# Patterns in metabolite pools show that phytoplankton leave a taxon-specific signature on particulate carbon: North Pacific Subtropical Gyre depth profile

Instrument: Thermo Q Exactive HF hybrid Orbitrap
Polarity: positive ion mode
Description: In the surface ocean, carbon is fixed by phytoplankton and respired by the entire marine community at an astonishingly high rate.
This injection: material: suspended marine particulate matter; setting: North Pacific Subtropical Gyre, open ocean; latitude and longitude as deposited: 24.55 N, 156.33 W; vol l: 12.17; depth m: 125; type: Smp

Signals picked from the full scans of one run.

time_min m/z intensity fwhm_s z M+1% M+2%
0.05 101.097 3.6e5 5 - - -
0.05 160.034 4.3e4 2 - - -
0.05 117.070 3.4e4 4 - - -
0.05 270.152 3.1e4 2 - - -
0.05 429.089 2.9e4 3 - - -
0.06 97.102 1.8e5 5 - - -
0.06 298.086 5.0e4 2 - - -
0.06 180.090 9.0e4 2 - - -
0.06 159.024 8.4e4 4 - - -
0.07 164.118 3.4e5 2 1 10 -
0.07 202.109 2.9e5 2 - - -
0.07 149.082 2.5e5 4 - - -
0.07 214.900 1.9e5 3 - - -
0.07 167.093 1.8e5 3 - - -
0.07 109.040 1.6e5 1 - - -
0.07 253.101 1.4e5 4 - - -
0.07 194.129 8.9e4 1 - - -
0.07 159.067 7.3e4 1 - - -
0.07 100.064 6.2e4 3 - - -
0.07 104.035 5.6e4 31 - - -
0.07 154.061 5.2e4 15 - - -
0.07 177.077 3.9e4 4 - - -
0.07 94.041 3.7e4 2 - - -
0.07 121.064 3.7e4 5 - - -
0.07 224.140 3.2e4 2 - - -
0.07 242.084 3.0e4 4 - - -
0.09 139.988 2.7e5 1 - - -
0.09 111.021 2.4e5 1 - - -
0.09 156.991 1.6e5 1 - - -
0.09 184.540 1.5e5 2 - - -
0.09 184.043 1.4e5 6 - - -
0.09 252.973 8.4e4 2 - - -
0.09 135.067 6.8e4 4 - - -
0.09 207.125 4.7e4 4 - - -
0.09 165.046 4.7e4 3 - - -
0.09 165.077 4.2e4 6 - - -
0.09 194.104 3.9e4 3 - - -
0.09 191.093 3.6e4 3 - - -
0.09 237.001 3.0e4 3 - - -
0.09 180.113 2.9e4 3 - - -
0.09 125.082 4.4e5 3 - - -
0.09 113.071 4.4e5 30 - - -
0.09 150.103 3.7e5 5 - - -
0.09 170.027 3.6e5 6 1 8 -
0.09 226.053 3.2e5 5 - - -
0.09 138.066 3.1e5 11 - - -
0.09 216.096 2.8e5 4 - - -
0.09 230.085 2.8e5 4 1 13 -
0.09 110.072 2.4e5 7 - - -
0.09 136.087 2.3e5 6 - - -
0.09 138.103 2.2e5 30 - - -
0.09 125.071 2.2e5 30 - - -
0.09 111.056 2.1e5 8 - - -
0.09 151.098 1.9e5 3 - - -
0.09 213.078 1.7e5 13 - - -
0.09 124.051 1.7e5 3 - - -
0.09 154.098 1.5e5 30 - - -
0.09 101.035 1.4e5 10 - - -
0.09 236.072 1.3e5 5 - - -
0.09 126.067 1.2e5 21 - - -
0.09 163.098 1.2e5 11 - - -
0.09 153.114 1.1e5 2 - - -
0.09 166.098 1.1e5 28 - - -
0.09 169.109 1.1e5 3 - - -
0.09 168.113 1.1e5 29 - - -
0.09 153.077 1.0e5 4 - - -
0.09 248.051 8.5e4 3 - - -
0.09 96.056 8.3e4 17 - - -
0.09 123.092 8.0e4 24 - - -
0.09 97.040 7.1e4 30 - - -
0.09 102.067 6.5e4 29 - - -
0.09 141.102 6.3e4 7 - - -
0.09 177.114 5.9e4 3 - - -
0.09 134.072 5.9e4 6 - - -
0.09 108.056 5.4e4 5 - - -
0.09 112.040 5.4e4 30 - - -
0.09 123.067 5.1e4 4 - - -
0.09 142.967 5.1e4 3 - - -
0.09 150.066 4.8e4 3 - - -
0.09 193.109 4.2e4 2 - - -
0.09 200.038 4.1e4 12 - - -
0.09 175.098 4.1e4 2 - - -
0.09 180.125 3.8e4 23 - - -
0.09 136.051 3.7e4 7 - - -
0.09 192.125 3.7e4 2 - - -
0.09 121.076 3.5e4 10 - - -
0.09 195.125 3.5e4 2 - - -
0.09 141.077 3.4e4 29 - - -
0.09 204.125 3.4e4 2 - - -
0.09 191.129 3.3e4 16 - - -
0.09 190.109 3.2e4 1 - - -
0.09 209.104 3.1e4 29 - - -
0.09 196.119 3.0e4 1 - - -
0.10 165.983 1.4e5 7 - - -
0.10 142.061 8.9e4 26 - - -
0.10 224.038 7.6e4 2 - - -
0.10 195.994 4.5e4 29 - - -
0.11 95.061 1.4e5 31 - - -
0.11 144.077 9.9e4 29 - - -
0.11 181.109 8.6e4 29 - - -
0.11 178.991 6.4e4 14 - - -
0.11 238.130 3.3e4 29 - - -
0.11 209.140 3.1e4 7 - - -
0.12 100.051 1.2e5 21 - - -
0.12 152.017 3.8e4 30 - - -
0.12 153.066 3.4e4 29 - - -
0.12 100.040 2.9e5 30 - - -
0.12 133.065 4.5e4 13 - - -
0.12 204.098 3.1e4 28 - - -
0.13 173.092 6.0e4 29 - - -
0.13 141.085 5.2e4 30 - - -
0.13 96.069 3.5e4 30 - - -
0.13 143.082 1.3e5 29 - - -
0.13 118.050 1.2e5 29 - - -
0.13 156.113 7.1e4 29 - - -
0.14 94.006 4.9e4 12 - - -
0.14 447.117 3.3e4 8 - - -
0.15 163.112 4.6e4 22 - - -
0.15 446.120 4.2e4 11 - - -
0.15 149.096 3.1e4 27 - - -
0.16 97.065 2.3e5 15 - - -
0.16 171.102 3.0e4 4 - - -
0.16 115.076 2.5e5 13 - - -
0.16 129.091 2.2e5 13 - - -
0.16 143.107 2.0e5 14 - - -
0.16 139.112 1.7e5 18 - - -
0.16 93.022 1.5e5 10 - - -
0.16 111.045 1.4e5 11 - - -
0.16 135.044 4.2e4 15 - - -
0.16 142.159 3.9e4 15 - - -
0.16 177.164 3.8e4 23 - - -
0.16 109.029 3.7e4 4 - - -
0.16 130.069 3.0e4 28 - - -
0.17 172.957 2.7e5 29 - - -
0.17 216.096 1.9e5 26 - - -
0.17 111.081 1.8e5 15 - - -
0.17 95.019 5.7e4 10 - - -
0.17 95.086 2.1e5 24 - - -
0.17 113.097 1.9e5 14 - - -
0.17 96.081 1.1e5 29 - - -
0.17 130.098 1.1e5 6 - - -
0.17 174.954 8.5e4 29 - - -
0.17 116.107 8.0e4 29 - - -
0.17 151.112 8.0e4 21 - - -
0.17 221.154 6.4e4 15 - - -
0.17 142.086 4.1e4 29 - - -
0.17 143.045 4.1e4 30 - - -
0.17 215.164 3.4e4 25 - - -
0.17 184.072 3.0e4 7 - - -
0.18 188.103 8.5e4 29 - - -
0.18 109.065 6.4e4 20 - - -
0.18 146.093 6.2e4 29 - - -
0.18 175.072 5.1e4 29 - - -
0.18 130.050 4.4e4 29 - - -
0.19 101.060 1.9e5 15 - - -
0.19 107.086 1.2e5 19 - - -
0.19 159.077 6.9e4 29 - - -
0.19 137.025 3.2e4 12 - - -
0.19 128.107 1.8e5 30 - - -
0.19 127.112 1.7e5 19 - - -
0.19 93.071 7.3e4 18 - - -
0.19 183.081 4.6e4 15 - - -
0.19 103.095 4.2e4 14 - - -
0.19 171.102 3.5e4 1 - - -
0.19 134.064 3.4e4 28 - - -
0.20 109.102 2.5e5 22 - - -
0.20 125.096 2.3e5 17 - - -
0.20 160.971 5.9e4 10 - - -
0.20 151.076 3.8e4 28 - - -
0.20 169.141 3.7e4 18 - - -
0.20 108.081 3.1e4 25 - - -
0.20 136.062 1.7e5 9 - - -
0.20 157.123 1.2e5 20 - - -
0.20 162.969 5.8e4 11 - - -
0.20 177.055 4.7e4 27 - - -
0.20 197.154 4.5e4 28 - - -
0.20 129.055 3.3e4 22 - - -
0.20 177.128 3.1e4 26 - - -
0.20 158.986 3.0e4 26 - - -
0.21 141.091 1.3e5 22 - - -
0.21 127.076 1.2e5 23 - - -
0.21 161.096 1.0e5 27 - - -
0.21 153.091 8.6e4 28 - - -
0.21 519.140 6.1e4 23 - - -
0.21 255.011 5.3e4 29 - - -
0.21 123.044 5.2e4 29 - - -
0.21 144.102 4.1e4 28 - - -
0.21 204.139 3.9e4 27 - - -
0.21 102.971 3.0e4 8 - - -
0.22 171.138 1.1e5 27 - - -
0.22 125.060 7.2e4 21 - - -
0.22 179.107 3.4e4 31 - - -
0.22 185.154 9.0e4 26 - - -
0.22 161.056 4.9e4 29 - - -
0.23 99.075 3.7e4 29 - - -
0.23 200.173 3.3e4 25 - - -
0.23 105.034 3.2e4 25 - - -
0.23 116.071 3.9e5 30 - - -
0.23 94.066 3.5e5 22 - - -
0.23 185.115 2.2e5 22 1 10 -
0.23 186.185 1.5e5 32 - - -
0.23 112.076 9.9e4 29 - - -
0.23 159.011 9.7e4 20 - - -
0.23 186.088 9.2e4 29 - - -
0.23 139.076 9.2e4 29 - - -
0.23 184.076 8.9e4 20 - - -
0.23 167.107 7.5e4 27 - - -
0.23 163.076 7.5e4 27 - - -
0.23 137.060 7.4e4 21 - - -
0.23 122.060 5.4e4 24 - - -
0.23 133.101 5.3e4 27 - - -
0.23 98.097 5.1e4 29 - - -
0.23 144.138 4.9e4 28 - - -
0.23 108.045 4.8e4 15 - - -
0.23 199.119 4.8e4 29 - - -
0.23 155.143 4.0e4 27 - - -
0.23 136.076 3.9e4 27 - - -
0.23 153.055 3.8e4 24 - - -
0.23 165.091 3.7e4 27 - - -
0.23 198.124 3.4e4 28 - - -
0.23 153.102 3.2e4 20 - - -
0.23 202.083 3.1e4 29 - - -
0.23 158.129 2.9e4 28 - - -
0.24 100.113 1.7e5 24 - - -
0.24 153.128 1.0e5 23 - - -
0.24 184.108 5.8e4 29 - - -
0.24 137.096 5.2e4 24 - - -
0.24 123.081 5.2e4 26 - - -
0.24 143.070 4.4e4 30 - - -
0.24 193.159 3.4e4 25 - - -
0.24 179.064 2.9e4 27 - - -
0.24 111.117 1.4e5 27 - - -
0.24 123.117 8.9e4 26 - - -
0.24 141.128 5.4e4 26 - - -
0.24 161.092 4.4e4 28 - - -
0.24 167.143 4.2e4 30 - - -
0.25 199.170 2.1e5 26 - - -
0.25 155.107 8.1e4 28 - - -
0.25 142.123 5.8e4 30 - - -
0.25 209.154 5.5e4 27 - - -
0.25 181.159 3.2e4 27 - - -
0.26 169.123 6.6e4 27 - - -
0.26 129.128 4.1e4 26 - - -
0.26 177.091 3.3e4 25 - - -
0.26 181.122 4.9e4 28 - - -
0.26 149.060 4.3e4 28 - - -
0.26 195.175 3.1e4 26 - - -
0.27 107.071 2.2e5 28 - - -
0.27 116.082 1.5e5 29 - - -
0.27 156.077 1.4e5 30 - - -
0.27 143.101 3.6e4 29 - - -
0.28 194.118 1.6e5 29 - - -
0.29 158.154 2.7e5 25 - - -
0.29 199.988 1.4e5 29 - - -
0.29 98.985 6.3e4 29 - - -
0.29 339.069 4.9e4 28 - - -
0.29 171.102 4.3e4 11 - - -
0.29 149.133 3.7e4 27 - - -
0.29 116.017 5.9e4 26 - - -
0.30 195.102 4.5e4 22 - - -
0.30 183.138 3.7e4 23 - - -
0.30 169.145 1.3e5 29 - - -
0.30 128.082 1.1e5 29 - - -
0.30 130.134 9.5e4 29 - - -
0.30 141.114 5.4e4 29 - - -
0.30 159.113 4.7e4 30 - - -
0.31 171.993 1.8e5 29 - - -
0.31 152.995 8.7e4 29 - - -
0.31 213.983 3.4e4 25 - - -
0.32 128.119 4.3e5 29 - - -
0.32 139.098 2.1e5 29 - - -
0.32 144.113 2.1e5 29 - - -
0.32 165.114 1.4e5 29 - - -
0.32 249.185 9.2e4 27 - - -
0.32 102.075 6.4e4 29 - - -
0.32 172.072 4.1e4 29 - - -
0.33 99.092 2.1e5 29 - - -
0.33 167.129 1.7e5 29 - - -
0.33 98.513 3.2e5 29 - - -
0.33 130.098 1.3e5 23 - - -
0.33 154.134 6.3e4 29 - - -
0.34 112.095 7.4e4 29 - - -
0.34 170.129 4.5e4 29 - - -
0.34 127.106 8.3e4 29 - - -
0.34 132.077 4.4e4 29 - - -
0.34 171.124 3.5e4 29 - - -
0.34 115.123 3.3e4 29 - - -
0.35 167.999 3.3e4 21 - - -
0.36 137.988 3.7e4 28 - - -
0.36 159.158 2.9e4 23 - - -
0.36 217.107 4.8e4 25 - - -
0.36 251.165 3.1e4 26 - - -
0.38 133.061 1.4e5 29 - - -
0.38 135.077 1.2e5 29 - - -
0.38 139.982 5.3e4 29 - - -
0.38 136.062 4.3e5 1 - - -
0.38 117.066 3.8e5 30 - - -
0.38 100.087 2.8e5 30 - - -
0.38 113.108 2.8e5 29 - - -
0.38 115.087 2.0e5 29 - - -
0.38 133.097 2.0e5 29 - - -
0.38 172.108 1.9e5 29 - - -
0.38 170.093 1.7e5 29 - - -
0.38 129.103 1.7e5 29 - - -
0.38 141.047 1.6e5 1 - - -
0.38 127.051 1.5e5 29 - - -
0.38 152.118 1.3e5 29 - - -
0.38 145.097 1.2e5 29 - - -
0.38 134.045 1.2e5 29 - - -
0.38 157.097 8.5e4 29 - - -
0.38 185.140 6.7e4 29 - - -
0.38 149.092 6.3e4 29 - - -
0.38 145.035 5.7e4 27 - - -
0.38 213.185 4.8e4 25 - - -
0.38 176.103 4.3e4 29 - - -
0.38 171.077 3.9e4 29 - - -
0.38 183.175 3.8e4 27 - - -
0.38 211.170 3.8e4 27 - - -
0.38 148.080 3.7e4 28 - - -
0.38 227.201 3.5e4 25 - - -
0.38 92.035 3.3e4 27 - - -
0.38 190.119 3.3e4 28 - - -
0.38 213.135 3.1e4 28 - - -
0.39 132.066 8.2e4 29 - - -
0.40 153.994 3.5e4 26 - - -
0.41 195.088 1.2e5 23 - - -
0.41 186.124 3.9e4 29 - - -
0.41 241.217 3.8e4 28 - - -
0.41 206.141 3.8e4 29 - - -
0.41 182.136 1.9e5 31 - - -
0.41 174.088 6.3e4 29 - - -
0.41 172.170 4.8e4 25 - - -
0.41 226.975 3.0e4 28 - - -
0.41 188.564 2.9e4 22 - - -
0.42 110.522 5.1e4 19 - - -
0.43 155.082 9.8e4 29 - - -
0.43 91.051 6.8e4 29 - - -
0.43 155.994 6.1e4 24 - - -
0.44 114.067 3.8e5 30 - - -
0.44 158.093 1.6e5 29 - - -
0.44 174.124 7.1e4 29 - - -
0.44 177.087 3.9e4 29 - - -
0.44 120.066 3.2e4 29 - - -
0.44 145.061 1.4e5 29 - - -
0.44 163.072 1.0e5 29 - - -
0.44 171.102 3.8e4 7 - - -
0.46 123.056 1.1e5 30 - - -
0.46 148.061 4.1e4 29 - - -
0.46 185.104 3.7e4 29 - - -
0.46 132.113 3.1e4 29 - - -
0.47 146.129 4.6e4 29 - - -
0.47 160.108 9.2e4 29 - - -
0.47 162.088 3.7e4 28 - - -
0.48 436.343 3.1e4 27 - - -
0.49 195.123 9.0e4 16 - - -
0.49 127.039 3.8e5 1 - - -
0.49 127.087 3.5e5 31 - - -
0.49 102.056 2.9e5 29 - - -
0.49 130.087 2.2e5 1 - - -
0.49 115.051 2.2e5 30 - - -
0.49 141.047 1.7e5 1 - - -
0.49 98.061 1.7e5 29 - - -
0.49 104.071 1.7e5 29 - - -
0.49 231.117 1.6e5 2 - - -
0.49 110.061 1.4e5 3 - - -
0.49 96.045 1.3e5 6 - - -
0.49 99.045 1.2e5 29 - - -
0.49 126.055 1.0e5 1 - - -
0.49 151.097 8.9e4 1 - - -
0.49 117.103 8.8e4 29 - - -
0.49 259.148 7.7e4 1 - - -
0.49 128.071 6.9e4 30 - - -
0.49 113.024 6.8e4 2 - - -
0.49 157.086 6.3e4 27 - - -
0.49 118.087 5.9e4 29 - - -
0.49 208.191 5.7e4 22 - - -
0.49 214.064 5.4e4 5 - - -
0.49 195.138 4.7e4 26 - - -
0.49 273.127 4.6e4 4 - - -
0.49 169.086 4.3e4 27 - - -
0.49 200.038 4.1e4 11 - - -
0.49 141.055 3.9e4 17 - - -
0.49 155.070 3.8e4 28 - - -
0.49 180.990 3.8e4 23 - - -
0.49 185.117 3.6e4 22 - - -
0.49 200.147 3.6e4 28 - - -
0.49 109.029 3.6e4 12 - - -
0.49 271.227 3.5e4 15 - - -
0.49 113.035 3.4e4 30 - - -
0.49 144.066 3.3e4 6 - - -
0.49 168.016 3.0e4 15 - - -
0.54 211.119 4.9e4 29 - - -
0.54 160.072 3.2e4 28 - - -
0.56 120.024 1.2e5 2 - - -
0.56 130.061 8.3e4 29 - - -
0.56 158.003 5.5e4 2 - - -
0.56 130.008 5.0e4 3 - - -
0.56 143.040 1.1e5 5 - - -
0.56 106.050 8.5e4 29 - - -
0.56 125.965 6.9e4 1 - - -
